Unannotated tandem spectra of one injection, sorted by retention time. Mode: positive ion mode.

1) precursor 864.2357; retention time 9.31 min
mass/charge:
149.0194, 223.0456, 224.0470, 225.0261, 226.0253, 281.0369, 284.9948, 299.0502, 300.0553, 355.0604, 356.0634, 359.0218, 371.0909, 429.0829, 474.9962, 489.0510, 667.0884, 669.0795, 860.2089, 861.2068, 862.2092
I(rel):
25, 216, 58, 84, 23, 22, 22, 51, 22, 114, 27, 24, 39, 24, 24, 20, 34, 21, 432, 999, 412

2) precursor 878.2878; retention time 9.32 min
mass/charge:
167.0320, 221.0664, 223.0454, 239.0786, 284.9968, 299.0488, 300.0507, 355.0603, 356.0609, 357.0587, 359.0474, 360.0472, 371.0938, 415.0290, 429.0810, 433.0701, 434.0701, 435.0697, 467.0979, 468.0984, 469.0952, 541.1183, 542.1201, 543.1180, 544.1160, 615.1388, 616.1388, 617.1387
I(rel):
54, 64, 57, 116, 74, 159, 57, 386, 193, 102, 332, 79, 88, 54, 74, 316, 102, 73, 376, 165, 92, 999, 495, 335, 96, 118, 63, 52

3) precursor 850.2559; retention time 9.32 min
mass/charge:
149.0197, 167.0325, 223.0458, 224.0467, 225.0262, 266.9847, 281.0375, 284.9967, 297.0697, 299.0495, 300.0499, 341.0081, 355.0607, 356.0614, 357.0589, 358.0590, 359.0196, 360.0201, 361.0182, 371.0927, 372.0933, 373.0872, 415.0302, 429.0827, 430.0836, 431.0809, 445.1147, 446.1155
I(rel):
49, 44, 203, 44, 60, 59, 123, 159, 81, 296, 79, 120, 999, 341, 198, 43, 293, 96, 57, 364, 131, 77, 46, 238, 103, 55, 110, 50

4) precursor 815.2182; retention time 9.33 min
mass/charge:
73.0107, 147.0403, 149.0198, 167.0326, 221.0665, 225.0251, 239.0786, 240.0800, 266.9844, 281.0377, 282.0383, 284.9967, 285.9972, 299.0494, 300.0502, 301.0479, 341.0074, 344.9672, 355.0608, 356.0618, 357.0593, 359.0196, 360.0208, 361.0182, 415.0302, 416.0311, 418.9895, 429.0821
I(rel):
72, 75, 191, 177, 204, 178, 411, 93, 88, 221, 54, 241, 58, 583, 161, 85, 84, 85, 999, 353, 189, 260, 75, 50, 174, 60, 68, 76

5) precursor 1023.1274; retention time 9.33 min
mass/charge:
855.2113, 856.2120, 857.2106, 858.2100, 859.2097, 860.2122
I(rel):
999, 835, 667, 299, 130, 40

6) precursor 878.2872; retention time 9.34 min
mass/charge:
136.9730, 211.0003, 239.0779, 281.0364, 285.0258, 299.0471, 355.0611, 356.0608, 357.0571, 359.0471, 360.0478, 361.0458, 371.0927, 429.0826, 433.0698, 434.0707, 435.0675, 467.0966, 468.0984, 469.0958, 541.1185, 542.1206, 543.1171, 544.1177, 545.1169, 615.1375, 616.1403, 617.1376
I(rel):
36, 46, 40, 39, 41, 68, 198, 92, 47, 278, 100, 50, 89, 60, 291, 86, 82, 380, 169, 115, 999, 518, 343, 104, 37, 108, 70, 48

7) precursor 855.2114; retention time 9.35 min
mass/charge:
149.0202, 223.0453, 224.0468, 225.0292, 281.0376, 284.9956, 285.9968, 286.9944, 299.0496, 300.0501, 301.0479, 341.0067, 343.0040, 355.0605, 356.0611, 357.0585, 358.0589, 359.0195, 360.0195, 361.0174, 371.0931, 372.0931, 373.0880, 429.0831, 430.0828, 431.0811, 447.1115, 855.2103
I(rel):
27, 89, 33, 35, 42, 72, 37, 35, 125, 59, 63, 36, 29, 290, 228, 243, 71, 106, 72, 81, 91, 75, 83, 56, 54, 74, 29, 999

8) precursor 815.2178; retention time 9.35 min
mass/charge:
73.0099, 147.0405, 149.0203, 167.0326, 221.0663, 225.0251, 239.0785, 240.0775, 266.9837, 281.0365, 282.0373, 284.9967, 285.9961, 299.0499, 300.0496, 301.0447, 341.0070, 344.9657, 355.0607, 356.0592, 357.0583, 359.0190, 360.0195, 361.0205, 373.0719, 415.0301, 418.9904, 429.0822
I(rel):
53, 80, 146, 155, 230, 187, 337, 76, 90, 232, 86, 245, 58, 548, 178, 90, 86, 60, 999, 370, 305, 241, 93, 73, 59, 185, 68, 83

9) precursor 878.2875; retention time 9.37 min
mass/charge:
136.9733, 167.0316, 221.0677, 239.0778, 285.0262, 299.0496, 341.0088, 355.0602, 356.0595, 359.0472, 360.0468, 361.0443, 371.0911, 415.0305, 429.0833, 433.0689, 434.0703, 435.0666, 467.0959, 468.0980, 469.0958, 541.1193, 542.1185, 543.1180, 544.1177, 615.1417, 616.1429, 617.1370
I(rel):
54, 70, 50, 63, 73, 105, 47, 204, 90, 321, 76, 75, 95, 77, 102, 311, 75, 104, 316, 130, 109, 999, 542, 345, 123, 143, 82, 64

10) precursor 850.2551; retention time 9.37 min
mass/charge:
167.0326, 223.0459, 224.0462, 225.0260, 239.0785, 266.9840, 281.0368, 284.9961, 285.9973, 297.0689, 299.0490, 300.0491, 301.0478, 341.0089, 355.0604, 356.0611, 357.0592, 359.0195, 360.0198, 361.0178, 371.0926, 372.0923, 373.0866, 415.0316, 429.0821, 430.0834, 431.0808, 445.1138
I(rel):
66, 205, 47, 64, 45, 59, 105, 171, 47, 82, 305, 86, 45, 93, 999, 350, 197, 299, 94, 68, 365, 126, 91, 49, 243, 95, 57, 103

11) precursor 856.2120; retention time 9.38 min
mass/charge:
223.0456, 224.0478, 225.0422, 281.0371, 284.9963, 286.9937, 297.0685, 299.0518, 300.0505, 301.0479, 341.0087, 355.0606, 356.0607, 357.0594, 358.0575, 359.0193, 359.0565, 360.0211, 361.0170, 362.0193, 371.0934, 372.0944, 373.0909, 374.0915, 430.0827, 431.0812, 432.0804, 856.2115
I(rel):
57, 25, 30, 28, 42, 46, 19, 59, 51, 55, 21, 167, 145, 187, 81, 53, 35, 47, 70, 28, 49, 41, 66, 23, 34, 39, 32, 999

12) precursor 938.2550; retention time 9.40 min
mass/charge:
149.0206, 167.0321, 223.0467, 237.0627, 239.0762, 299.0495, 341.0048, 355.0608, 356.0615, 357.0576, 359.0228, 371.0928, 372.0955, 400.9805, 415.0314, 429.0846, 467.0946, 469.1081, 474.9959, 475.9998, 541.1202, 542.1221, 563.0753, 675.1074, 751.1284, 855.2149, 856.2175, 857.2109
I(rel):
186, 167, 251, 178, 172, 343, 197, 999, 229, 280, 338, 295, 216, 226, 215, 320, 360, 192, 246, 219, 388, 194, 297, 238, 156, 727, 270, 285

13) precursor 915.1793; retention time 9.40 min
mass/charge:
149.0203, 167.0320, 223.0427, 284.9944, 299.0513, 300.0498, 301.0471, 355.0598, 356.0623, 357.0606, 359.0195, 415.0306, 416.0315, 417.0251, 418.9878, 430.0843, 431.0835, 474.9947, 476.0012, 476.9954, 551.2625, 552.2667, 565.0724, 855.2100, 856.2139, 857.2122, 858.2075, 915.1799
I(rel):
20, 25, 23, 15, 23, 14, 16, 47, 34, 26, 26, 18, 22, 26, 19, 15, 15, 18, 25, 39, 15, 16, 17, 101, 93, 74, 43, 999

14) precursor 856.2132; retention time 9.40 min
mass/charge:
149.0202, 223.0450, 225.0306, 281.0376, 284.9977, 285.9965, 297.0680, 299.0516, 300.0493, 301.0486, 302.0493, 355.0617, 356.0615, 357.0606, 358.0580, 359.0183, 359.0558, 360.0205, 361.0185, 362.0208, 371.0890, 372.0915, 373.0896, 374.0898, 430.0821, 431.0815, 853.1948, 856.2119
I(rel):
28, 62, 38, 38, 51, 35, 28, 75, 40, 53, 30, 164, 143, 208, 87, 64, 39, 53, 72, 28, 48, 46, 70, 42, 39, 40, 32, 999

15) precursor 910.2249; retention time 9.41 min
mass/charge:
149.0206, 167.0330, 223.0445, 224.0439, 281.0389, 284.9974, 297.0667, 299.0478, 355.0605, 356.0596, 357.0576, 359.0175, 371.0937, 415.0283, 416.0345, 417.0274, 418.9889, 429.0841, 430.0849, 445.1168, 475.0021, 475.9992, 476.9982, 489.0503, 563.0711, 855.2088, 856.2084, 857.2077
I(rel):
221, 244, 278, 142, 180, 161, 158, 368, 892, 291, 180, 551, 345, 401, 205, 159, 206, 237, 156, 163, 449, 254, 157, 216, 215, 999, 659, 371

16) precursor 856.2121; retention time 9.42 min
mass/charge:
223.0464, 224.0495, 225.0402, 281.0344, 282.0398, 284.9967, 286.9945, 299.0506, 300.0524, 301.0469, 355.0604, 356.0619, 357.0578, 358.0598, 359.0179, 359.0492, 360.0204, 361.0165, 371.0918, 372.0941, 373.0867, 374.0905, 430.0852, 431.0835, 432.0805, 447.1150, 853.1935, 856.2112
I(rel):
72, 31, 43, 35, 29, 42, 32, 92, 54, 42, 162, 155, 207, 73, 78, 34, 59, 71, 38, 65, 55, 38, 32, 35, 37, 28, 40, 999

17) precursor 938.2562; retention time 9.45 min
mass/charge:
99.0485, 167.0311, 223.0440, 237.0633, 239.0795, 266.9878, 284.9939, 299.0479, 355.0615, 356.0618, 359.0193, 360.0165, 371.0933, 372.0925, 373.0898, 400.9732, 415.0299, 419.9880, 429.0809, 430.0871, 445.1110, 475.0012, 489.0481, 541.1100, 654.1226, 855.2015, 856.2158, 858.2155
I(rel):
84, 95, 267, 487, 170, 149, 129, 246, 999, 260, 257, 138, 318, 111, 136, 114, 158, 89, 285, 124, 137, 188, 176, 115, 107, 170, 149, 101

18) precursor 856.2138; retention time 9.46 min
mass/charge:
223.0524, 225.0370, 239.0804, 281.0386, 284.9964, 299.0523, 300.0518, 301.0467, 341.0026, 343.0032, 355.0620, 356.0610, 357.0586, 358.0590, 359.0242, 360.0200, 361.0157, 371.0934, 372.0915, 373.0902, 374.0894, 430.0807, 431.0805, 432.0872, 447.1084, 853.1918, 854.1956, 856.2130
I(rel):
45, 71, 33, 30, 38, 119, 47, 58, 25, 32, 202, 132, 196, 116, 54, 58, 52, 74, 47, 98, 24, 25, 47, 27, 32, 51, 46, 999

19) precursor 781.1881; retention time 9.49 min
mass/charge:
73.0121, 167.0309, 223.0475, 224.0444, 225.0231, 226.0453, 281.0358, 284.9976, 298.0703, 299.0493, 300.0522, 301.0476, 343.0065, 355.0587, 356.0624, 357.0600, 358.0620, 359.0153, 360.0225, 361.0153, 371.0861, 372.0892, 373.0933, 374.0866, 430.0907, 431.0842, 721.1826, 781.1885
I(rel):
36, 31, 48, 21, 23, 22, 25, 37, 21, 133, 63, 44, 23, 197, 121, 105, 54, 80, 30, 36, 27, 43, 50, 24, 22, 28, 22, 999

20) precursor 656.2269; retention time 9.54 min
mass/charge:
163.0363, 181.0486, 237.0623, 238.0640, 239.0611, 299.0485, 311.0866
I(rel):
29, 30, 999, 202, 101, 21, 54

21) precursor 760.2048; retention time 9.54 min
mass/charge:
223.0451, 224.0463, 225.0255, 266.9847, 281.0372, 282.0380, 284.9960, 285.9958, 297.0697, 298.0718, 299.0498, 300.0499, 301.0471, 341.0085, 355.0603, 356.0606, 357.0594, 358.0604, 359.0188, 360.0190, 361.0175, 371.0925, 372.0935, 373.0839, 429.0829, 430.0837, 431.0806, 445.1154
I(rel):
514, 125, 186, 55, 180, 43, 165, 50, 107, 45, 500, 142, 92, 51, 999, 301, 188, 46, 222, 60, 45, 306, 105, 78, 209, 88, 44, 39

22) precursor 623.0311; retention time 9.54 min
mass/charge:
237.0668, 269.9218, 289.9294, 290.9149, 331.9428, 333.9392, 349.9554, 351.9523, 393.9635, 413.9692, 415.9646, 455.9807, 457.9788, 475.9891, 477.9830, 540.0038, 541.0074, 558.0148, 623.0319
I(rel):
55, 60, 66, 46, 122, 61, 58, 89, 202, 128, 125, 190, 71, 237, 329, 889, 79, 272, 999

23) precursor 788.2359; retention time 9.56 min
mass/charge:
73.0101, 167.0334, 223.0464, 224.0459, 225.0251, 281.0386, 284.9946, 286.0006, 286.9961, 297.0696, 299.0483, 300.0493, 355.0608, 356.0619, 357.0596, 359.0192, 360.0195, 371.0911, 372.0942, 373.0868, 374.0905, 429.0801, 430.0853, 445.1172, 785.1318, 785.1880, 786.1295, 788.2366
I(rel):
48, 65, 341, 56, 151, 165, 116, 50, 53, 86, 347, 82, 999, 354, 184, 166, 56, 437, 153, 71, 60, 237, 114, 72, 68, 108, 61, 195

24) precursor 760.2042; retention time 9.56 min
mass/charge:
207.0132, 223.0457, 224.0467, 225.0257, 266.9848, 281.0381, 282.0381, 284.9965, 285.9967, 297.0702, 299.0498, 300.0500, 301.0481, 341.0087, 355.0604, 356.0612, 357.0583, 358.0588, 359.0196, 360.0203, 361.0168, 371.0919, 372.0932, 373.0854, 429.0829, 430.0822, 431.0820, 445.1146
I(rel):
49, 509, 106, 210, 57, 182, 54, 208, 47, 127, 615, 176, 75, 81, 999, 336, 201, 44, 206, 67, 42, 317, 111, 83, 208, 93, 66, 48

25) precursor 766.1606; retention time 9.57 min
mass/charge:
223.0452, 224.0462, 225.0405, 226.0269, 283.0357, 284.9958, 285.9946, 286.9936, 299.0504, 300.0495, 301.0474, 302.0463, 355.0598, 356.0614, 357.0586, 358.0593, 359.0204, 359.0557, 360.0188, 361.0192, 371.0934, 372.0945, 373.0907, 374.0904, 430.0837, 431.0776, 432.0799, 766.1599
I(rel):
105, 60, 67, 30, 34, 51, 32, 59, 102, 83, 109, 46, 136, 136, 221, 113, 42, 61, 35, 55, 44, 40, 54, 38, 31, 41, 28, 999

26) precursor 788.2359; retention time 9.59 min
mass/charge:
149.0195, 167.0313, 223.0452, 225.0264, 237.0628, 238.0629, 266.9842, 281.0374, 284.9966, 297.0700, 299.0488, 300.0507, 301.0443, 341.0085, 355.0609, 356.0618, 357.0596, 359.0193, 360.0209, 371.0928, 372.0923, 373.0875, 415.0307, 429.0835, 430.0839, 445.1150, 503.1085, 788.2380
I(rel):
55, 68, 164, 80, 447, 101, 60, 175, 160, 110, 387, 90, 58, 123, 999, 285, 161, 334, 73, 330, 140, 81, 54, 264, 117, 90, 53, 72

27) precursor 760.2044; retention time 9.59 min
mass/charge:
207.0137, 223.0455, 224.0471, 225.0257, 226.0267, 266.9838, 281.0374, 282.0374, 283.0347, 284.9960, 285.9963, 297.0696, 299.0494, 300.0500, 301.0482, 341.0069, 355.0604, 356.0617, 357.0590, 358.0592, 359.0192, 360.0209, 371.0922, 372.0936, 373.0875, 429.0825, 430.0832, 431.0795
I(rel):
48, 582, 116, 217, 45, 55, 238, 54, 37, 206, 55, 143, 623, 165, 79, 59, 999, 341, 202, 56, 163, 54, 336, 123, 95, 205, 80, 46

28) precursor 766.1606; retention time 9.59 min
mass/charge:
223.0462, 224.0481, 225.0424, 226.0296, 227.0228, 281.0366, 282.0357, 283.0367, 284.9950, 285.9936, 286.9934, 299.0500, 300.0499, 301.0467, 302.0470, 355.0612, 356.0623, 357.0579, 358.0610, 359.0556, 361.0165, 371.0917, 372.0922, 373.0898, 374.0919, 431.0792, 432.0801, 766.1602
I(rel):
48, 27, 48, 19, 15, 16, 17, 27, 27, 12, 19, 60, 38, 52, 22, 60, 70, 101, 40, 13, 18, 16, 21, 29, 17, 22, 14, 999

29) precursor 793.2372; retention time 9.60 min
mass/charge:
149.0194, 167.0320, 223.0460, 225.0259, 237.0624, 238.0634, 239.0628, 266.9835, 281.0375, 284.9967, 299.0490, 300.0497, 301.0481, 341.0080, 355.0603, 356.0612, 357.0596, 359.0194, 360.0189, 361.0171, 371.0922, 372.0928, 373.0892, 415.0299, 429.0833, 430.0831, 431.0823, 445.1140
I(rel):
82, 83, 189, 109, 780, 201, 109, 82, 173, 191, 534, 154, 104, 147, 999, 435, 274, 402, 178, 109, 306, 150, 116, 76, 282, 164, 87, 99

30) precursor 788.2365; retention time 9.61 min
mass/charge:
73.0103, 149.0200, 167.0318, 223.0455, 225.0250, 237.0625, 238.0639, 239.0758, 266.9840, 281.0373, 284.9969, 285.9967, 297.0701, 299.0492, 300.0504, 341.0078, 355.0606, 356.0606, 357.0592, 359.0195, 360.0202, 371.0923, 372.0935, 373.0843, 415.0296, 429.0826, 430.0835, 445.1150
I(rel):
51, 66, 70, 196, 104, 642, 125, 58, 75, 162, 210, 49, 62, 461, 102, 135, 999, 300, 141, 396, 98, 306, 105, 59, 71, 259, 108, 82

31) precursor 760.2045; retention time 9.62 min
mass/charge:
223.0456, 224.0459, 225.0261, 226.0260, 266.9844, 281.0376, 282.0382, 284.9963, 285.9977, 297.0694, 298.0709, 299.0490, 300.0497, 301.0477, 341.0078, 355.0606, 356.0616, 357.0587, 358.0581, 359.0196, 360.0208, 361.0176, 371.0927, 372.0939, 373.0865, 429.0826, 430.0834, 431.0812
I(rel):
571, 108, 227, 37, 90, 206, 58, 223, 53, 125, 38, 623, 164, 92, 57, 999, 357, 191, 36, 175, 55, 37, 313, 113, 84, 172, 82, 41

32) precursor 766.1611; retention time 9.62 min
mass/charge:
223.0452, 224.0458, 225.0406, 226.0323, 227.0227, 281.0356, 282.0378, 283.0386, 284.9980, 285.9983, 286.9963, 299.0486, 300.0508, 301.0460, 302.0475, 355.0602, 356.0617, 357.0585, 358.0593, 359.0213, 359.0542, 360.0196, 361.0192, 372.0941, 373.0908, 374.0898, 431.0830, 766.1605
I(rel):
56, 33, 39, 19, 20, 25, 17, 16, 17, 21, 18, 56, 44, 52, 22, 64, 71, 97, 57, 20, 25, 20, 17, 22, 26, 17, 16, 999

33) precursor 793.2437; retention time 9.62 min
mass/charge:
167.0324, 223.0462, 225.0257, 237.0626, 238.0635, 239.0639, 266.9849, 281.0379, 284.9969, 297.0699, 299.0494, 300.0501, 301.0478, 341.0084, 355.0608, 356.0617, 357.0596, 359.0195, 360.0197, 361.0178, 371.0926, 372.0932, 373.0879, 415.0300, 429.0822, 430.0837, 431.0816, 445.1154
I(rel):
83, 180, 108, 815, 201, 95, 82, 200, 213, 76, 490, 149, 85, 158, 999, 398, 264, 439, 160, 111, 319, 147, 85, 93, 282, 136, 91, 90

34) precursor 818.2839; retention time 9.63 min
mass/charge:
149.0199, 163.0384, 181.0486, 221.0669, 225.0252, 237.0627, 238.0642, 239.0734, 240.0788, 281.0385, 284.9967, 299.0442, 300.0498, 311.0854, 312.0868, 313.0871, 355.0603, 356.0595, 359.0184, 371.0901, 373.0656, 429.0820, 467.0974, 468.1006, 541.1188, 542.1218, 543.1169, 615.1414
I(rel):
94, 123, 119, 82, 170, 999, 311, 198, 84, 102, 111, 410, 105, 200, 157, 93, 285, 205, 145, 80, 372, 85, 285, 130, 445, 229, 162, 81

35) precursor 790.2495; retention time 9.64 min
mass/charge:
149.0197, 167.0323, 223.0458, 225.0261, 237.0625, 238.0637, 239.0663, 266.9846, 281.0377, 284.9964, 299.0496, 300.0501, 301.0476, 341.0080, 355.0606, 356.0612, 357.0588, 359.0196, 360.0203, 361.0170, 371.0925, 372.0934, 373.0864, 415.0305, 429.0830, 430.0834, 445.1140, 503.1046
I(rel):
82, 87, 169, 98, 767, 167, 74, 74, 186, 225, 463, 136, 69, 160, 999, 374, 189, 435, 146, 87, 299, 113, 71, 78, 265, 115, 101, 68

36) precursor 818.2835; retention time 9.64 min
mass/charge:
149.0201, 163.0370, 181.0486, 221.0668, 225.0238, 237.0626, 238.0636, 239.0681, 240.0791, 281.0363, 284.9990, 299.0459, 300.0472, 301.0455, 311.0856, 313.0856, 355.0608, 356.0642, 357.0594, 359.0196, 373.0644, 374.0647, 429.0798, 467.0967, 468.1003, 541.1182, 542.1225, 543.1154
I(rel):
100, 227, 146, 120, 163, 999, 412, 232, 111, 114, 100, 426, 167, 157, 319, 141, 372, 165, 104, 162, 291, 98, 100, 327, 121, 482, 221, 159

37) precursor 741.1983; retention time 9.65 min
mass/charge:
73.0109, 147.0400, 149.0196, 167.0320, 221.0663, 225.0250, 239.0785, 240.0788, 281.0377, 282.0388, 283.0349, 284.9973, 299.0492, 300.0507, 301.0464, 341.0079, 342.0093, 344.9675, 355.0606, 356.0606, 359.0186, 360.0189, 361.0177, 415.0298, 416.0308, 417.0270, 429.0829, 503.1042
I(rel):
82, 126, 302, 224, 137, 211, 241, 61, 348, 95, 56, 106, 999, 256, 131, 188, 62, 144, 196, 75, 503, 150, 113, 263, 111, 66, 124, 59

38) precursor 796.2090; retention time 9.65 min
mass/charge:
223.0460, 237.0624, 238.0634, 239.0611, 281.0377, 284.9962, 286.9937, 299.0490, 300.0501, 301.0474, 343.0060, 355.0604, 356.0620, 357.0593, 358.0593, 359.0194, 359.0555, 360.0209, 361.0179, 362.0191, 371.0928, 372.0917, 373.0894, 374.0914, 430.0836, 431.0813, 432.0815, 796.2081
I(rel):
71, 300, 179, 193, 76, 72, 67, 182, 118, 142, 59, 218, 261, 342, 176, 126, 72, 113, 155, 70, 58, 74, 88, 57, 75, 99, 76, 999

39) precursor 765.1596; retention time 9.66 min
mass/charge:
149.0199, 167.0297, 207.0127, 223.0471, 224.0479, 225.0262, 227.0251, 281.0374, 282.0386, 283.0376, 286.9932, 297.0686, 299.0516, 300.0515, 301.0483, 302.0440, 355.0602, 356.0624, 357.0583, 358.0594, 359.0238, 371.0900, 372.0925, 373.0907, 374.0870, 430.0794, 431.0817, 765.1598
I(rel):
17, 20, 14, 100, 53, 73, 18, 42, 36, 16, 32, 29, 124, 46, 58, 16, 104, 72, 150, 32, 23, 24, 19, 49, 15, 15, 22, 999

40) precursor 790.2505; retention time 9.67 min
mass/charge:
73.0107, 149.0199, 167.0324, 223.0453, 225.0259, 237.0625, 238.0632, 239.0650, 266.9844, 281.0375, 284.9965, 299.0493, 300.0497, 301.0473, 341.0075, 355.0607, 356.0614, 357.0585, 359.0194, 360.0199, 361.0170, 371.0919, 372.0939, 415.0297, 429.0821, 430.0831, 431.0820, 445.1140
I(rel):
74, 96, 82, 188, 122, 810, 176, 80, 75, 187, 241, 539, 150, 77, 174, 999, 353, 203, 463, 157, 83, 287, 117, 89, 264, 126, 65, 85

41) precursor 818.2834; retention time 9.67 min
mass/charge:
149.0226, 163.0369, 167.0307, 181.0490, 221.0670, 223.0465, 224.0415, 225.0245, 237.0627, 238.0634, 239.0768, 281.0352, 299.0476, 301.0544, 311.0874, 312.0862, 341.0096, 355.0634, 359.0163, 360.0162, 371.0981, 373.0663, 429.0839, 467.0990, 468.0974, 541.1179, 542.1188, 543.1163
I(rel):
204, 169, 188, 227, 139, 147, 140, 146, 769, 268, 225, 192, 858, 146, 260, 199, 167, 705, 350, 125, 121, 909, 167, 470, 396, 999, 584, 284

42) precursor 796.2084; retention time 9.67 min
mass/charge:
223.0456, 237.0623, 238.0634, 239.0620, 283.0366, 284.9955, 285.9973, 299.0491, 300.0498, 301.0461, 302.0479, 341.0059, 343.0086, 355.0603, 356.0601, 357.0589, 358.0613, 359.0196, 359.0568, 360.0181, 361.0168, 362.0186, 371.0911, 372.0927, 373.0912, 431.0824, 432.0807, 796.2069
I(rel):
86, 414, 170, 211, 72, 80, 68, 197, 169, 158, 77, 66, 72, 217, 305, 382, 189, 184, 85, 116, 175, 77, 71, 77, 119, 97, 74, 999

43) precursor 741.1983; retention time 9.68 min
mass/charge:
73.0123, 91.0258, 147.0400, 149.0199, 167.0314, 221.0661, 225.0239, 239.0779, 240.0778, 281.0370, 282.0382, 285.0007, 299.0482, 300.0484, 301.0493, 341.0079, 342.0009, 344.9650, 355.0605, 356.0551, 359.0202, 360.0182, 361.0187, 380.3097, 415.0316, 416.0306, 417.0311, 503.1036
I(rel):
80, 55, 137, 195, 305, 107, 204, 255, 97, 403, 67, 48, 999, 218, 95, 189, 46, 113, 119, 68, 351, 108, 93, 140, 177, 72, 59, 51

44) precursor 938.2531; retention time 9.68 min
mass/charge:
149.0201, 167.0315, 221.0678, 223.0464, 239.0794, 299.0498, 355.0606, 356.0597, 357.0552, 359.0217, 371.0912, 415.0290, 418.9890, 429.0845, 430.0873, 474.9982, 489.0514, 563.0767, 637.0889, 638.0897, 639.0977, 675.1057, 795.2053, 796.2099, 797.2049, 798.2036, 799.2086, 938.2532
I(rel):
234, 217, 199, 195, 355, 372, 999, 184, 223, 266, 341, 192, 160, 292, 187, 328, 268, 169, 349, 235, 195, 205, 253, 251, 252, 165, 277, 735

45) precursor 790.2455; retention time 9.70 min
mass/charge:
167.0336, 223.0470, 225.0247, 237.0623, 238.0633, 239.0703, 281.0373, 284.9962, 285.9979, 297.0710, 299.0491, 300.0501, 341.0072, 355.0611, 356.0618, 357.0583, 359.0187, 360.0214, 361.0191, 371.0931, 372.0931, 373.0886, 415.0308, 429.0818, 430.0826, 431.0830, 445.1136, 503.1036
I(rel):
77, 163, 120, 862, 169, 83, 207, 151, 74, 92, 503, 118, 127, 999, 381, 194, 446, 143, 80, 331, 116, 92, 142, 304, 122, 86, 103, 69

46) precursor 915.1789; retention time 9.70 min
mass/charge:
149.0230, 167.0352, 223.0462, 239.0799, 240.0780, 299.0498, 355.0604, 356.0584, 357.0578, 360.0187, 371.0934, 372.0908, 373.0865, 402.9684, 415.0349, 416.0321, 417.0286, 418.9895, 475.0074, 476.0033, 477.0031, 489.0481, 490.0487, 565.0725, 795.2081, 855.2045, 856.2021, 915.1782
I(rel):
10, 14, 11, 9, 14, 21, 17, 14, 23, 13, 11, 13, 9, 11, 10, 9, 13, 14, 9, 14, 16, 10, 10, 9, 10, 13, 11, 999

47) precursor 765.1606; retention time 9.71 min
mass/charge:
147.0402, 223.0463, 224.0470, 225.0247, 281.0376, 282.0359, 283.0358, 284.9949, 285.9955, 286.9964, 299.0512, 300.0499, 301.0479, 355.0607, 356.0602, 357.0580, 358.0565, 359.0182, 371.0932, 372.0965, 373.0919, 417.0294, 429.0851, 430.0837, 431.0783, 432.0771, 706.5403, 765.1588
I(rel):
26, 85, 41, 94, 57, 34, 40, 45, 24, 31, 88, 59, 58, 136, 118, 135, 40, 39, 41, 40, 35, 25, 26, 40, 46, 23, 24, 999

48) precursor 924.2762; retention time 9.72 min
mass/charge:
167.0328, 223.0456, 225.0260, 239.0783, 281.0376, 284.9966, 297.0696, 299.0497, 300.0496, 301.0485, 341.0079, 355.0608, 356.0613, 357.0591, 358.0588, 359.0195, 360.0210, 361.0171, 371.0927, 372.0930, 373.0871, 415.0298, 429.0826, 430.0834, 431.0806, 445.1143, 446.1153, 447.1113
I(rel):
42, 162, 58, 43, 104, 142, 73, 293, 77, 43, 108, 999, 336, 179, 48, 319, 108, 54, 463, 162, 105, 42, 348, 146, 83, 155, 65, 44

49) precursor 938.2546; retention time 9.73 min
mass/charge:
149.0192, 167.0322, 223.0468, 225.0267, 239.0758, 281.0374, 297.0699, 299.0490, 355.0611, 356.0597, 357.0612, 360.0186, 371.0952, 415.0280, 416.0301, 418.9865, 429.0810, 474.9989, 475.9990, 489.0508, 549.0225, 563.0743, 579.1004, 637.0906, 934.2278, 935.2252, 936.2307, 938.2563
I(rel):
166, 270, 589, 234, 204, 166, 149, 366, 845, 363, 161, 164, 453, 291, 174, 193, 166, 373, 219, 297, 152, 236, 161, 200, 761, 999, 563, 523

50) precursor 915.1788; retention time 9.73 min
mass/charge:
149.0186, 223.0468, 239.0773, 284.9971, 299.0485, 300.0534, 301.0459, 355.0587, 356.0601, 357.0583, 359.0244, 371.0941, 400.9756, 415.0281, 416.0298, 417.0292, 418.9897, 420.9872, 429.0796, 476.0005, 476.9990, 490.0527, 491.0462, 550.0290, 563.0660, 638.0864, 639.0843, 915.1793
I(rel):
6, 18, 8, 7, 19, 10, 8, 28, 13, 16, 16, 8, 9, 7, 7, 12, 7, 7, 8, 10, 13, 10, 10, 7, 7, 7, 7, 999

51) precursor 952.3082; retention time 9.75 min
mass/charge:
211.0002, 239.0786, 299.0505, 355.0605, 356.0610, 357.0615, 359.0221, 359.0439, 371.0907, 429.0825, 430.0843, 431.0790, 433.0698, 434.0711, 435.0669, 467.0980, 468.0982, 469.0969, 507.0918, 508.0927, 509.0902, 541.1187, 542.1198, 543.1190, 544.1164, 615.1400, 616.1396, 617.1387
I(rel):
40, 58, 66, 184, 75, 54, 85, 79, 65, 98, 61, 49, 371, 164, 72, 303, 110, 72, 133, 67, 37, 999, 498, 347, 114, 238, 115, 97

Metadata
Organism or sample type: Rivulariaceae (cyanobacteria)
Acquired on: maXis
Study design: Extracts and solid-phase extraction (SPE) fractions of cyanobacteria (Rivulariaceae) were analysed by LC-MS/MS for molecular networking. The runs include crude extracts, SPE fractions, methanol blanks and QC samples; no treatment comparison is designed.
Method: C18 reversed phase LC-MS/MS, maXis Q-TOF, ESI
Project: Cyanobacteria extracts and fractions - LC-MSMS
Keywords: Rivulariaceae, Cyanobacteria
